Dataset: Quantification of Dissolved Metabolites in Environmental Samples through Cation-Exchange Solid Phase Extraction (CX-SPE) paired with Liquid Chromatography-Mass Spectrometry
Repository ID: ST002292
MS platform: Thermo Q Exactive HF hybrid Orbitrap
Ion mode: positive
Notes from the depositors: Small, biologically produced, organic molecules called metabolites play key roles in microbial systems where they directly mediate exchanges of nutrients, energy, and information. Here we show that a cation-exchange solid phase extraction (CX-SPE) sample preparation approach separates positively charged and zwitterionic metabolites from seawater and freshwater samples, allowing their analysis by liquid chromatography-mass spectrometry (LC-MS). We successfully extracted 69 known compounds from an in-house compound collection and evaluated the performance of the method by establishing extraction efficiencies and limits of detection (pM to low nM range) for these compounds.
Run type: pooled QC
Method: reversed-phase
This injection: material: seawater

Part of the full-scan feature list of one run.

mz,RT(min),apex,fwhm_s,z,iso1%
246.058,7.71,1.7e5,4,-,-
513.121,7.71,1.5e5,3,-,-
200.038,7.71,1.5e5,2,-,-
283.576,7.71,1.3e5,3,-,-
170.027,7.71,1.3e5,5,-,-
425.097,7.71,1.2e5,4,-,-
384.040,7.71,1.2e5,4,-,-
252.046,7.71,1.1e5,4,-,-
555.696,7.71,1.1e5,2,-,-
554.099,7.71,1.1e5,4,-,-
255.011,7.71,1.1e5,6,-,-
202.043,7.71,1.1e5,5,-,-
277.084,7.71,1.1e5,3,-,-
449.141,7.71,1.0e5,2,2,62
245.588,7.71,1.0e5,4,-,-
147.035,7.71,9.5e4,3,-,-
526.145,7.71,8.5e4,4,-,-
392.636,7.71,8.5e4,4,-,-
159.024,7.71,8.4e4,3,-,-
255.573,7.71,8.2e4,4,-,-
391.065,7.71,8.0e4,2,-,-
177.552,7.71,5.9e4,6,-,-
341.615,7.72,3.5e5,2,2,33
724.207,7.72,3.1e5,3,1,46
330.059,7.72,3.1e5,4,-,-
222.535,7.72,2.7e5,3,-,-
331.616,7.72,2.1e5,3,-,-
255.116,7.72,2.0e5,3,-,-
450.083,7.72,1.9e5,4,-,-
491.143,7.72,1.7e5,3,-,-
295.601,7.72,1.7e5,3,-,-
195.050,7.72,1.7e5,6,-,-
325.080,7.72,1.7e5,5,-,-
201.043,7.72,1.6e5,6,-,-
373.099,7.72,1.5e5,3,-,-
354.089,7.72,1.4e5,4,-,-
261.563,7.72,1.2e5,3,-,-
348.069,7.72,1.1e5,4,-,-
503.093,7.72,1.1e5,4,-,-
286.095,7.72,9.9e4,5,-,-
612.652,7.72,9.4e4,2,2,68
342.613,7.72,9.0e4,2,-,-
420.631,7.72,8.7e4,4,-,-
183.989,7.72,8.1e4,5,-,-
543.141,7.72,7.9e4,3,-,-
142.000,7.72,7.9e4,4,-,-
336.160,7.72,7.8e4,8,-,-
238.067,7.72,7.7e4,3,-,-
409.057,7.72,6.4e4,4,-,-
384.089,7.72,6.3e4,2,-,-
130.159,7.72,5.8e4,6,-,-
378.170,7.72,5.3e4,7,-,-
714.178,7.72,4.3e5,4,1,38
233.063,7.72,4.2e5,2,2,25
182.027,7.72,4.2e5,3,-,-
371.085,7.72,3.9e5,5,1,20
343.091,7.72,3.8e5,4,1,17
286.073,7.72,3.6e5,4,2,37
119.062,7.72,2.6e5,2,-,-
222.534,7.72,2.3e5,4,-,-
281.078,7.72,2.0e5,3,-,-
369.102,7.72,1.7e5,3,-,-
213.859,7.72,1.4e5,4,-,-
517.142,7.72,1.4e5,3,-,-
159.011,7.72,1.4e5,2,-,-
376.126,7.72,1.4e5,3,-,-
159.027,7.72,1.2e5,4,-,-
444.199,7.72,1.2e5,4,-,-
263.580,7.72,1.1e5,3,-,-
455.632,7.72,1.1e5,1,-,-
174.954,7.72,1.0e5,5,-,-
198.046,7.72,1.0e5,4,-,-
91.042,7.72,1.0e5,3,-,-
367.106,7.72,1.0e5,3,-,-
556.096,7.72,9.5e4,3,-,-
323.047,7.72,9.2e4,5,-,-
192.057,7.72,8.8e4,5,-,-
302.064,7.72,7.3e4,3,-,-
252.973,7.72,6.7e4,4,-,-
97.076,7.72,6.7e4,4,-,-
303.589,7.72,6.4e4,3,-,-
354.125,7.72,6.2e4,2,-,-
465.119,7.72,5.5e4,3,-,-
259.148,7.73,4.3e5,7,-,-
168.050,7.73,3.1e5,4,-,-
453.628,7.73,2.4e5,2,-,-
467.161,7.73,2.1e5,3,-,-
283.074,7.73,2.1e5,3,-,-
323.091,7.73,2.0e5,4,-,-
353.629,7.73,1.9e5,3,-,-
497.136,7.73,1.6e5,4,-,-
353.132,7.73,1.5e5,2,-,-
491.110,7.73,1.5e5,4,-,-
237.091,7.73,1.5e5,2,-,-
197.046,7.73,1.4e5,5,-,-
369.620,7.73,1.3e5,2,-,-
545.123,7.73,1.2e5,5,-,-
341.017,7.73,1.2e5,6,-,-
91.029,7.73,1.1e5,6,-,-
556.197,7.73,1.0e5,2,-,-
